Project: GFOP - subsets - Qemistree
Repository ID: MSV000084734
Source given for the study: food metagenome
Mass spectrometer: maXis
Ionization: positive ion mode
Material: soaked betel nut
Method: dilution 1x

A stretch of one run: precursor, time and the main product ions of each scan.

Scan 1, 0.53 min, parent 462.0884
303.1061 | 100
245.1000 | 12
145.0480 | 11
127.0389 | 10
203.0507 | 10
227.0887 | 7
304.1080 | 4
123.0428 | 3

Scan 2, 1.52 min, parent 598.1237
257.0422 | 100
449.0843 | 75
311.0504 | 54
483.0591 | 52
139.0372 | 52
247.0600 | 52
465.0482 | 52
409.0931 | 40
357.0282 | 37
275.0522 | 29
375.0377 | 29
450.0854 | 22
431.0710 | 21
163.0373 | 21

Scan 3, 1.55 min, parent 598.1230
257.0427 | 100
449.0851 | 74
483.0600 | 65
357.0285 | 50
311.0516 | 48
139.0375 | 47
465.0498 | 46
247.0598 | 43
409.0913 | 42
275.0535 | 39
375.0393 | 35
287.0541 | 29
127.0375 | 29
466.0508 | 28

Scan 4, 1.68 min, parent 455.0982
139.0383 | 100
347.0450 | 28
365.0545 | 19
140.0404 | 12
227.0238 | 11
123.0431 | 10
209.0104 | 8
329.0294 | 7
190.9993 | 5
348.0440 | 5
359.0431 | 5
243.0152 | 4
207.0632 | 4
179.0012 | 4

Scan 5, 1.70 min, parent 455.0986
139.0378 | 100
347.0428 | 21
365.0537 | 17
227.0228 | 12
123.0439 | 9
329.0336 | 7
215.0217 | 6
239.0221 | 5
245.0283 | 5
140.0398 | 5
179.0019 | 5
291.0856 | 4
348.0474 | 4
209.0109 | 4

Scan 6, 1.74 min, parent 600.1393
139.0380 | 100
313.0668 | 84
347.0454 | 28
365.0518 | 19
291.0837 | 17
314.0691 | 11
311.0498 | 11
467.0699 | 7
310.0579 | 7
343.0527 | 7
485.0695 | 6
329.0347 | 6
140.0408 | 5
481.0787 | 5

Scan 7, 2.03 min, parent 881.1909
559.0862 | 100
711.1331 | 64
437.0508 | 45
541.0743 | 42
407.0402 | 40
560.0946 | 34
247.0589 | 33
571.0858 | 31
693.1224 | 30
409.0529 | 29
712.1412 | 27
419.0366 | 23
421.0550 | 22
423.0711 | 22

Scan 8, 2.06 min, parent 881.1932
559.0883 | 100
711.1340 | 58
407.0400 | 53
541.0758 | 42
437.0501 | 41
560.0900 | 34
247.0588 | 30
409.0533 | 29
421.0540 | 28
571.0869 | 27
712.1392 | 25
693.1254 | 25
423.0712 | 21
419.0390 | 20

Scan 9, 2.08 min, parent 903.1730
903.1730 | 100
657.1235 | 66
751.1306 | 36
733.1174 | 23
658.1251 | 21
247.0590 | 12
752.1296 | 12
777.1397 | 10
615.1067 | 9
734.1183 | 8
581.0809 | 7
582.0782 | 7
505.0702 | 7
659.1238 | 7

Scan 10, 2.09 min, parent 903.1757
903.1739 | 100
657.1212 | 71
751.1306 | 28
658.1243 | 25
247.0587 | 17
733.1199 | 17
487.0637 | 13
582.0740 | 10
659.1247 | 10
777.1479 | 9
581.0739 | 8
752.1218 | 8
778.1447 | 7
613.1002 | 7

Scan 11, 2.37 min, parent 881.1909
589.0983 | 100
559.0853 | 37
590.1008 | 36
571.0886 | 25
407.0402 | 19
439.0638 | 18
543.0956 | 16
287.0553 | 15
711.1318 | 14
409.0526 | 12
421.0546 | 12
712.1456 | 12
261.0406 | 11
423.0656 | 11

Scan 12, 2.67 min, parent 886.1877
601.1327 | 100
737.1460 | 45
139.0374 | 32
602.1344 | 28
289.0702 | 27
771.1219 | 22
271.0590 | 17
311.0531 | 16
247.0594 | 16
719.1371 | 16
135.0432 | 16
163.0362 | 15
599.1175 | 15
743.1607 | 13

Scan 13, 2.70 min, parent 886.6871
601.1315 | 100
737.1467 | 46
289.0704 | 36
719.1351 | 28
602.1357 | 26
247.0576 | 25
742.1558 | 24
271.0599 | 21
567.0871 | 21
139.0390 | 19
738.1558 | 18
311.0520 | 16
151.0385 | 16
742.6556 | 15

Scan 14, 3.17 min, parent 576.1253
123.0437 | 100
287.0542 | 59
409.0913 | 40
139.0382 | 31
271.0590 | 29
163.0372 | 28
247.0569 | 28
275.0542 | 24
127.0375 | 21
135.0416 | 18
245.0427 | 17
301.0693 | 14
299.0524 | 14
303.0494 | 13

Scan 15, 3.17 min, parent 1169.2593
289.0703 | 100
711.1342 | 75
559.0883 | 60
139.0375 | 51
247.0586 | 49
271.0597 | 42
729.1433 | 30
712.1345 | 29
163.0374 | 27
135.0435 | 27
151.0374 | 24
560.0892 | 23
261.0763 | 21
571.0906 | 18

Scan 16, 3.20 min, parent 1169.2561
289.0694 | 100
247.0603 | 65
711.1346 | 50
139.0387 | 37
559.0901 | 36
271.0587 | 31
163.0363 | 28
135.0434 | 22
425.0847 | 20
407.0708 | 19
151.0379 | 18
287.0521 | 18
409.0923 | 17
712.1359 | 17

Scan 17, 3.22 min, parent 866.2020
289.0705 | 100
247.0591 | 98
409.0925 | 63
139.0378 | 58
127.0376 | 56
163.0382 | 51
287.0534 | 45
407.0762 | 40
271.0578 | 40
123.0432 | 34
275.0546 | 33
301.0694 | 32
425.0869 | 27
259.0577 | 22

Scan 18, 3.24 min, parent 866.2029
289.0696 | 100
287.0543 | 89
247.0595 | 81
409.0911 | 66
139.0385 | 56
163.0382 | 55
127.0378 | 50
271.0587 | 50
407.0752 | 49
301.0705 | 45
275.0541 | 39
123.0437 | 39
425.0878 | 30
259.0576 | 27

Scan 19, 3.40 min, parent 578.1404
139.0379 | 100
123.0433 | 63
163.0379 | 26
247.0589 | 23
287.0562 | 17
127.0373 | 17
409.0906 | 15
273.0740 | 14
165.0543 | 13
291.0838 | 12
275.0513 | 11
271.0586 | 9
140.0392 | 8
147.0425 | 8

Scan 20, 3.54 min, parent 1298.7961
289.0699 | 100
577.1326 | 76
247.0591 | 48
409.0909 | 38
579.1457 | 35
425.0893 | 32
271.0595 | 28
407.0746 | 27
127.0384 | 27
163.0377 | 24
287.0543 | 20
290.0736 | 19
578.1373 | 19
139.0366 | 18

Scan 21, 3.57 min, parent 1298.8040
289.0702 | 100
577.1332 | 66
425.0855 | 54
247.0589 | 46
409.0909 | 41
579.1454 | 38
287.0538 | 35
139.0387 | 34
271.0578 | 33
127.0380 | 29
163.0375 | 28
578.1361 | 23
123.0434 | 21
559.1251 | 20

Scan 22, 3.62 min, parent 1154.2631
289.0696 | 100
247.0586 | 74
577.1340 | 65
425.0871 | 47
409.0924 | 47
287.0539 | 43
271.0607 | 40
127.0381 | 36
579.1498 | 35
407.0743 | 34
163.0380 | 34
139.0375 | 30
301.0696 | 21
135.0429 | 20

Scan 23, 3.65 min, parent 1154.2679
289.0706 | 100
247.0595 | 73
577.1351 | 64
409.0908 | 50
127.0383 | 49
425.0867 | 48
271.0590 | 47
287.0543 | 44
163.0388 | 44
407.0755 | 37
139.0379 | 32
579.1483 | 30
135.0436 | 26
559.1211 | 23

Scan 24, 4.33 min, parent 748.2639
191.0688 | 100
181.0480 | 53
209.0791 | 38
167.0689 | 26
263.0892 | 22
417.1518 | 22
385.1298 | 19
223.0432 | 14
177.0529 | 12
149.0597 | 10
193.0835 | 9
192.0724 | 9
181.0863 | 8
355.1162 | 8

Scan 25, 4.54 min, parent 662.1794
662.1776 | 100
331.0986 | 74
353.0650 | 28
352.0582 | 18
332.1045 | 8
515.1158 | 5
354.0664 | 5
405.0510 | 5
348.0797 | 5

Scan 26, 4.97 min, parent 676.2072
345.0966 | 100
209.0791 | 99
177.0538 | 33
181.0844 | 30
346.0992 | 23
313.0714 | 22
149.0588 | 19
317.1025 | 18
191.0680 | 15
210.0840 | 11
153.0906 | 10
285.0738 | 9
167.0322 | 9
314.0708 | 8

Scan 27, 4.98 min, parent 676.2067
209.0802 | 100
345.0973 | 69
177.0536 | 33
313.0689 | 32
149.0585 | 31
181.0852 | 26
346.1017 | 21
191.0687 | 14
317.1028 | 14
210.0846 | 13
153.0894 | 10
167.0316 | 8
285.0730 | 7
303.0854 | 6

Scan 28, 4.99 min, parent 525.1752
345.0964 | 100
313.0727 | 60
317.1013 | 52
147.0428 | 24
285.0739 | 22
270.0506 | 21
346.0983 | 18
271.0590 | 16
303.0854 | 16
257.0780 | 14
179.0707 | 14
167.0306 | 14
151.0758 | 13
286.0797 | 10

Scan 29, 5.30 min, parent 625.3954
622.0291 | 100
623.0323 | 23
540.0062 | 11
477.9899 | 5
558.0170 | 4
475.9939 | 3
393.9709 | 2
455.9884 | 2
541.0058 | 2

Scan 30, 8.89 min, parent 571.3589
571.3602 | 100
569.5325 | 19
551.5197 | 3

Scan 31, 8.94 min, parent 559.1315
559.1306 | 100
225.0583 | 9
357.0646 | 7
225.0378 | 6
356.0723 | 5
358.0730 | 5
286.0058 | 5
223.0618 | 5
299.0628 | 5
301.0582 | 4

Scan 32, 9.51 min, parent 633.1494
633.1517 | 100
357.0676 | 10
356.0675 | 10
355.0718 | 9
223.0634 | 9
299.0618 | 8
224.0633 | 8
358.0660 | 7
225.0466 | 6
301.0575 | 6
287.0045 | 6
373.0966 | 5
300.0637 | 5
285.0065 | 5

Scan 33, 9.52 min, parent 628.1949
355.0681 | 100
223.0627 | 53
299.0614 | 42
285.0095 | 37
356.0708 | 37
225.0422 | 30
359.0256 | 24
371.1051 | 18
357.0707 | 17
286.0117 | 13
301.0591 | 13
73.0473 | 12
266.9993 | 11
281.0522 | 11

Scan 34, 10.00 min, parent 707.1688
707.1694 | 100
357.0673 | 8
299.0609 | 5
356.0663 | 5
361.0267 | 4
359.0290 | 4
355.0742 | 4
223.0609 | 3
360.0283 | 3
225.0578 | 3
301.0577 | 2
300.0597 | 2
281.0511 | 2
373.0950 | 2

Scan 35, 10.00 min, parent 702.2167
355.0692 | 100
575.5040 | 59
359.0279 | 58
223.0633 | 50
299.0604 | 49
356.0681 | 31
576.5117 | 28
371.1018 | 25
285.0106 | 25
357.0649 | 23
225.0443 | 23
429.0898 | 20
297.0835 | 18
573.4894 | 16

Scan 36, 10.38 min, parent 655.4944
655.4915 | 100
375.2451 | 5

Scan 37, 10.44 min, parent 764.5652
764.5649 | 100
184.0715 | 1
576.5070 | 1

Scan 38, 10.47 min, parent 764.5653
764.5667 | 100
262.2526 | 2
184.0744 | 1
576.5069 | 1
575.5065 | 1
577.5075 | 1

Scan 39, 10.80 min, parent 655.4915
655.4882 | 100
507.4055 | 8

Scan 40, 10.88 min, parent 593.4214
105.0331 | 100
349.3459 | 12
123.0437 | 12
106.0355 | 11
310.3058 | 5
593.4162 | 5
121.0981 | 4
471.3800 | 4
312.3280 | 4

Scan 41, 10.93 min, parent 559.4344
559.4324 | 100
556.5475 | 3

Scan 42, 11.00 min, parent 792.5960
792.5963 | 100
482.3111 | 1

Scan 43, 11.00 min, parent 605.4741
605.4759 | 100
603.4988 | 14
603.5332 | 14
321.2381 | 12
262.2497 | 10
377.2636 | 9
602.5358 | 8
285.2404 | 5

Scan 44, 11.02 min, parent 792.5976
792.5974 | 100

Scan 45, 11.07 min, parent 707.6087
707.6071 | 100
705.5906 | 2
705.5173 | 1

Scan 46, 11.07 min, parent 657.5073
657.5069 | 100
321.2422 | 1

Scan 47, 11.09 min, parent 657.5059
657.5063 | 100
321.2405 | 3

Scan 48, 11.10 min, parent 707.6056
707.6062 | 100
705.5897 | 15
704.6303 | 4

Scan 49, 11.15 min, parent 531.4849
531.4877 | 100
426.7955 | 2

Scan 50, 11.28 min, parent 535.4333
535.4343 | 100
282.2787 | 19
336.8015 | 7
283.2827 | 6
318.7913 | 6
299.3046 | 6
363.7923 | 5
426.8030 | 5
381.7999 | 4

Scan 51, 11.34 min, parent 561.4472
561.4489 | 100
559.5136 | 22
282.2784 | 9
310.3104 | 7
559.4231 | 6
559.3714 | 4

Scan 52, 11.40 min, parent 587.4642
587.4654 | 100
585.4749 | 3

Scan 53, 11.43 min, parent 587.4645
587.4648 | 100
587.5474 | 34

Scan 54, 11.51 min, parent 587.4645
585.4488 | 100
587.4648 | 64
529.3922 | 5

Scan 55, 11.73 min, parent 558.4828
558.4872 | 100
308.2943 | 4
173.9892 | 3

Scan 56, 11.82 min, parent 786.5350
124.0856 | 100
125.0825 | 23
563.4694 | 14
564.4748 | 7
783.5386 | 6
783.8705 | 6
123.0880 | 5
127.0862 | 5
663.4626 | 5
551.3247 | 5
495.2616 | 5
784.0313 | 5

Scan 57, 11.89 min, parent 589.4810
589.4826 | 100
310.3091 | 24
308.2939 | 16
587.5464 | 12
306.2781 | 12
324.2895 | 6
326.3053 | 4
327.3322 | 3

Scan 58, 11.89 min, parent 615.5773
615.5812 | 100

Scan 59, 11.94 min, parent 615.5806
615.5807 | 100
615.4979 | 12
614.4141 | 1

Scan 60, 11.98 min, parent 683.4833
615.4966 | 100
616.4977 | 45
617.4933 | 7
90.9738 | 4
551.3297 | 3
